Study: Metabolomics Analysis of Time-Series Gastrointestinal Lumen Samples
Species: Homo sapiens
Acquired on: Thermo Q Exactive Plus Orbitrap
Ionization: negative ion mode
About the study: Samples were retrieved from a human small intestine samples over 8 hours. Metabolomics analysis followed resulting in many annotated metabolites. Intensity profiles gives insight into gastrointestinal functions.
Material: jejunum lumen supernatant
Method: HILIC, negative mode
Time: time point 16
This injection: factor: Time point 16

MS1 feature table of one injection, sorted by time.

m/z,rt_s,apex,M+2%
131.070,88,1.5e5,-
465.320,88,1.1e5,-
410.228,88,1.0e5,-
269.066,88,9.2e4,-
439.068,89,3.9e5,-
192.969,89,2.2e5,-
317.113,89,2.1e5,-
202.016,89,2.0e5,-
260.005,89,1.9e5,-
397.204,89,1.9e5,-
519.025,89,1.5e5,-
349.022,89,1.3e5,-
564.083,89,1.2e5,-
237.075,89,1.1e5,-
265.070,89,7.5e4,-
307.081,89,1.6e5,-
313.001,89,1.2e5,-
127.038,89,1.1e5,-
236.006,89,6.0e5,-
290.102,89,3.3e5,-
345.099,89,2.6e5,-
163.038,89,2.3e5,-
136.861,89,1.3e5,-
178.049,89,1.2e5,-
506.089,90,5.4e5,-
79.956,90,5.1e5,-
134.863,90,3.0e5,-
107.036,90,2.8e5,-
165.018,90,2.2e5,-
660.068,90,2.1e5,-
79.954,90,1.3e5,-
483.013,90,1.3e5,-
427.214,90,1.1e5,-
218.995,90,8.5e4,-
161.070,90,7.7e4,-
107.262,90,7.5e4,-
455.246,90,5.1e5,-
427.178,90,4.7e5,-
191.001,90,3.9e5,-
435.058,90,2.9e5,-
503.030,90,2.4e5,-
252.009,90,1.9e5,-
347.043,90,1.8e5,-
211.060,90,1.2e5,-
188.985,90,1.2e5,-
389.089,90,1.2e5,-
129.018,90,1.0e5,-
297.999,90,9.6e4,-
132.866,91,4.9e5,-
513.287,91,4.4e5,-
96.958,91,3.0e5,-
317.069,91,1.8e5,-
141.001,91,1.6e5,-
169.049,91,1.5e5,-
182.044,91,1.4e5,-
423.074,91,1.2e5,-
159.065,91,1.1e5,-
417.048,91,1.1e5,-
385.167,91,9.8e4,-
341.032,91,9.8e4,-
509.256,91,9.6e4,-
497.293,91,8.9e4,-
279.086,91,8.7e4,-
397.167,91,8.6e4,-
267.086,91,8.6e4,-
221.081,91,7.9e4,-
268.117,91,7.7e4,-
200.128,91,4.3e5,-
329.113,91,3.4e5,-
331.129,91,2.7e5,-
223.060,91,2.4e5,-
153.054,91,1.6e5,-
163.023,91,1.3e5,-
242.012,91,1.1e5,-
207.065,91,1.0e5,-
511.271,91,1.0e5,-
347.123,91,9.8e4,-
269.129,91,9.1e4,-
140.984,91,8.1e4,-
515.303,92,5.1e5,-
234.076,92,2.0e5,-
529.282,92,1.7e5,-
313.118,92,8.5e4,-
297.123,92,4.6e5,-
255.113,92,4.6e5,-
253.133,92,2.9e5,-
257.128,92,2.0e5,-
187.940,93,2.3e5,-
287.055,93,1.1e5,-
211.046,93,5.6e5,-
193.060,93,9.0e4,-
98.023,93,7.7e4,-
112.984,94,4.2e5,-
95.023,94,4.1e5,-
221.902,94,9.6e4,-
195.809,94,7.7e4,-
301.001,94,1.0e5,-
373.022,95,7.6e4,-
89.023,95,3.3e5,-
199.027,96,2.3e5,5
138.018,96,9.1e4,-
188.998,96,8.4e4,-
116.927,96,3.4e5,-
116.919,96,1.2e5,10
403.032,96,9.8e4,-
201.039,96,1.8e5,-
160.934,96,1.5e5,-
92.926,96,7.5e4,-
116.927,96,3.5e5,-
191.055,96,1.8e5,-
140.984,96,1.0e5,-
113.023,96,8.1e4,-
282.988,96,7.8e4,-
112.984,97,4.4e5,-
87.018,97,9.7e4,-
197.806,97,9.4e4,-
157.049,97,1.6e5,-
98.937,97,1.0e5,-
213.039,97,1.7e5,-
99.924,97,9.9e4,-
144.922,98,5.8e5,3
333.027,98,3.2e5,5
262.010,98,1.2e5,-
212.055,98,1.0e5,-
84.007,98,1.5e5,-
117.054,99,2.4e5,-
207.050,99,8.1e4,-
138.054,99,2.6e5,-
321.027,99,1.1e5,-
111.043,99,7.4e4,-
153.867,99,1.2e5,-
192.980,99,1.6e5,-
269.066,99,8.1e4,-
253.134,100,7.6e4,-
173.080,100,5.4e5,-
244.003,101,4.8e5,-
179.033,101,4.6e5,-
64.747,101,2.1e5,-
89.023,101,3.2e5,-
82.952,101,2.8e5,-
135.043,101,1.5e5,-
257.077,101,1.2e5,-
64.748,101,1.2e5,-
222.990,102,3.9e5,3
137.023,102,1.7e5,-
83.023,102,9.6e4,-
429.048,102,4.4e5,-
505.027,102,8.0e4,-
506.089,103,3.1e5,-
111.007,103,1.4e5,-
581.239,103,1.2e5,-
483.013,103,1.1e5,-
309.968,103,7.7e4,-
150.054,103,4.5e5,-
461.031,103,2.5e5,-
252.015,103,1.8e5,-
79.956,103,9.3e4,-
247.917,103,1.2e5,-
297.999,104,7.7e4,-
86.031,104,4.5e5,-
129.012,104,3.4e5,-
171.028,104,2.0e5,-
382.020,104,1.1e5,-
129.027,104,9.1e4,-
258.007,104,4.8e5,-
423.074,104,4.5e5,-
62.752,104,9.6e4,-
447.059,105,1.3e5,-
193.049,105,1.2e5,-
186.112,105,9.9e4,-
548.088,105,2.4e5,-
191.000,105,9.2e4,-
197.081,106,1.3e5,-
525.012,106,7.7e4,-
241.071,106,7.6e4,-
131.022,106,3.8e5,-
218.995,106,2.8e5,-
281.027,106,2.4e5,-
228.943,106,2.0e5,-
124.990,106,7.6e4,-
272.022,107,3.4e5,4
229.006,107,8.2e4,-
457.025,108,1.9e5,-
269.946,108,7.5e4,-
65.013,108,3.1e5,-
502.083,108,2.1e5,-
227.996,108,1.4e5,-
140.984,108,8.9e4,-
103.038,109,2.2e5,-
172.096,109,1.4e5,-
115.919,109,5.3e5,-
266.017,109,3.0e5,-
257.077,109,2.0e5,15
121.028,109,1.8e5,-
479.007,109,1.4e5,16
199.071,109,1.2e5,-
112.984,110,3.2e5,-
116.927,110,2.4e5,-
207.065,110,8.6e4,-
84.007,110,1.1e5,-
